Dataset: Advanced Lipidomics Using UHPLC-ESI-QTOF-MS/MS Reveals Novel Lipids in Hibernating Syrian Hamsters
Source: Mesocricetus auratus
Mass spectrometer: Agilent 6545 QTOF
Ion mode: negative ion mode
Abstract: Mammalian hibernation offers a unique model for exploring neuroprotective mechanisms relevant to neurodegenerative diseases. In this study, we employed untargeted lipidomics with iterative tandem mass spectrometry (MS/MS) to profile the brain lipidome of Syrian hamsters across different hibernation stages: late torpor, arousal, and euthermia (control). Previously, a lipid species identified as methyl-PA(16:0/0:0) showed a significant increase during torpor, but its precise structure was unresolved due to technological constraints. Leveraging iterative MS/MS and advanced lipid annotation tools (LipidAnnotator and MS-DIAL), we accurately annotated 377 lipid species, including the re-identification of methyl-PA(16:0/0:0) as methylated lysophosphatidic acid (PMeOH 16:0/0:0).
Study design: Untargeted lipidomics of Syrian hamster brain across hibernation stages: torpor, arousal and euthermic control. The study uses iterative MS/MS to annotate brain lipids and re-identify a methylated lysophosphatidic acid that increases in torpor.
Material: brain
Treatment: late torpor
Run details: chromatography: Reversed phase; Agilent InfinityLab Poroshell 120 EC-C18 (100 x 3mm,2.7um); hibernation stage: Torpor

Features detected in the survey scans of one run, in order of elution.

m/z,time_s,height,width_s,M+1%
911.565,474,6.9e2,8,-
171.065,475,1.8e3,54,-
1030.596,475,9.8e2,8,80
948.593,476,2.1e3,8,-
796.516,476,1.0e3,2,-
814.538,476,9.7e2,7,69
981.583,476,9.6e2,12,-
137.024,476,7.4e2,4,-
898.578,477,3.2e3,10,-
984.515,477,2.6e3,8,53
616.283,477,8.1e2,7,-
846.506,477,1.7e3,8,-
1066.518,477,1.7e3,7,44
509.456,477,7.9e2,44,-
1062.582,477,7.0e2,13,83
949.596,478,1.2e3,11,-
823.490,478,1.1e3,8,-
884.467,478,6.6e2,10,47
714.507,478,4.2e3,9,40
796.529,478,2.2e3,6,-
899.580,478,1.9e3,10,-
928.509,478,9.7e2,8,45
1148.519,478,8.1e2,8,-
796.466,478,7.1e2,10,-
687.496,479,3.2e3,7,-
638.265,479,1.1e3,8,37
517.297,480,1.6e3,29,-
847.508,480,8.8e2,8,-
556.262,480,7.8e2,8,-
698.286,480,7.1e2,8,-
797.528,480,1.1e3,7,31
170.968,480,6.8e2,18,-
482.298,481,9.0e2,54,-
775.598,482,1.0e3,9,65
958.589,483,6.7e2,6,67
120.039,484,1.1e3,96,-
916.578,484,7.7e2,8,60
345.014,485,1.0e3,45,-
516.300,485,8.3e2,24,-
137.024,485,7.6e2,8,-
667.514,486,1.5e3,31,-
167.975,486,1.4e3,70,-
778.559,487,2.6e3,9,-
306.995,487,7.0e2,34,-
146.008,487,6.5e2,15,-
188.960,488,6.6e2,14,-
148.982,488,6.5e2,9,-
779.563,488,1.1e3,8,-
767.531,489,1.1e3,10,-
954.521,489,6.6e2,9,-
668.517,489,8.3e2,28,-
930.533,490,8.0e2,9,-
1010.531,490,1.8e3,9,-
842.590,490,1.7e3,9,-
872.520,490,1.3e3,10,41
1092.534,490,1.2e3,8,48
849.505,490,7.3e2,10,-
664.281,491,1.3e3,9,32
102.974,491,8.6e2,23,-
928.528,491,3.8e3,9,51
471.280,491,1.2e3,73,38
746.284,491,7.5e2,8,37
582.278,491,6.5e2,9,-
821.543,492,3.7e3,9,45
796.511,492,1.1e3,8,-
1011.534,492,9.6e2,9,40
843.594,492,9.0e2,10,-
737.510,492,7.9e2,6,-
757.537,493,6.5e2,9,-
521.274,494,1.7e3,100,-
282.953,494,6.8e2,16,-
761.537,495,9.4e2,7,56
776.522,495,8.5e2,7,46
146.967,496,1.7e3,18,-
176.949,496,1.1e3,24,-
799.011,496,7.3e2,33,-
286.184,496,6.7e2,8,-
608.525,497,1.5e3,8,30
116.972,497,1.0e3,43,-
172.829,498,1.0e3,17,-
156.942,498,1.2e3,40,-
168.835,498,8.9e2,16,-
200.892,498,8.0e2,13,-
1006.009,499,1.2e3,77,-
551.012,499,1.1e3,55,-
120.923,499,8.2e2,21,-
514.323,499,6.7e2,53,-
170.832,500,1.3e3,25,-
934.589,500,6.6e2,9,-
837.549,500,4.1e3,8,43
715.972,500,1.8e3,98,-
806.986,500,8.9e2,26,-
168.971,501,4.6e3,73,-
887.566,501,2.1e3,8,55
593.019,501,1.8e3,60,-
147.004,501,1.8e3,77,-
228.938,501,1.8e3,26,-
182.970,501,1.2e3,28,-
848.544,501,6.6e2,11,-
352.998,501,9.7e2,31,-
143.991,502,1.5e3,16,-
441.032,502,8.7e2,35,-
282.950,502,6.7e2,4,-
511.016,502,2.4e3,62,-
471.001,502,8.1e2,7,-
265.007,503,7.5e2,34,-
476.989,503,7.3e2,19,-
675.021,503,1.0e3,30,-
427.016,503,9.7e2,22,-
804.575,504,2.4e3,10,48
717.007,504,6.9e2,26,-
740.522,505,3.1e3,10,54
439.320,505,1.0e3,31,-
788.524,505,1.4e3,8,-
443.259,505,1.1e3,67,-
878.601,506,3.9e3,8,57
861.593,506,1.0e3,7,-
822.527,506,8.3e2,11,66
106.989,506,6.6e2,19,-
789.526,507,6.9e2,7,-
860.591,507,1.8e3,9,-
509.375,507,1.1e3,11,32
1018.515,507,8.8e2,9,-
913.580,508,1.1e3,8,74
481.425,508,2.8e3,30,35
704.274,508,1.2e3,9,33
804.471,508,1.0e3,9,48
764.294,508,9.5e2,8,-
1156.525,508,8.5e2,9,-
911.521,509,3.4e3,9,35
600.288,509,1.1e3,9,42
518.295,509,8.2e2,19,-
854.510,509,2.0e3,8,52
1074.524,509,2.0e3,8,59
993.524,509,1.8e3,8,32
831.495,509,1.3e3,7,-
936.513,509,9.3e2,9,61
850.497,509,7.9e2,7,-
842.590,510,2.1e3,11,-
622.270,510,1.8e3,8,43
517.298,510,1.4e3,14,-
540.268,510,1.1e3,9,-
682.291,510,1.1e3,9,36
892.472,510,7.3e2,9,-
844.490,510,7.1e2,9,62
950.509,510,9.0e2,9,57
516.300,510,7.1e2,16,-
924.594,510,6.9e2,10,61
992.520,511,2.8e3,9,-
787.553,511,1.2e3,10,-
868.507,511,8.7e2,9,66
843.593,511,1.2e3,10,39
790.536,511,8.4e2,14,-
866.589,512,1.9e3,13,61
786.275,512,9.8e2,8,32
776.523,512,2.8e3,9,58
889.639,512,7.1e2,7,-
812.543,513,1.1e3,20,63
788.558,513,7.0e2,8,-
270.251,513,6.5e2,11,-
115.920,514,1.8e3,74,-
859.528,514,1.1e3,17,-
522.277,514,8.0e2,40,-
940.527,515,1.3e3,17,56
237.080,515,7.2e2,11,-
945.566,515,1.1e3,11,68
858.524,516,2.0e3,20,-
429.013,517,1.4e3,62,-
158.938,517,9.8e2,77,-
178.944,517,8.6e2,14,-
942.005,518,9.0e2,94,-
134.893,518,8.6e2,12,-
891.605,519,3.3e3,7,-
938.533,520,7.3e2,11,-
892.606,520,1.4e3,9,-
672.495,521,7.9e2,7,44
160.934,521,7.1e2,8,-
648.286,521,1.2e3,10,-
1019.540,522,1.0e3,9,34
566.283,522,6.6e2,9,-
936.533,522,3.3e3,10,64
468.281,522,3.3e3,36,-
172.998,522,1.0e3,13,-
918.596,522,6.7e2,5,-
187.096,523,1.3e3,18,-
857.514,523,9.5e2,14,-
889.581,523,9.2e2,11,-
101.933,523,2.9e3,74,-
880.525,523,1.3e3,10,47
1100.538,523,9.5e2,10,65
1018.536,524,1.6e3,11,-
789.590,524,1.2e3,6,31
708.306,524,7.8e2,9,-
907.592,524,6.9e2,8,-
903.568,524,1.4e3,7,42
824.510,524,9.4e2,8,-
842.609,524,9.3e2,5,40
870.644,524,7.9e2,6,51
826.548,524,7.9e2,8,73
966.610,525,2.3e3,9,54
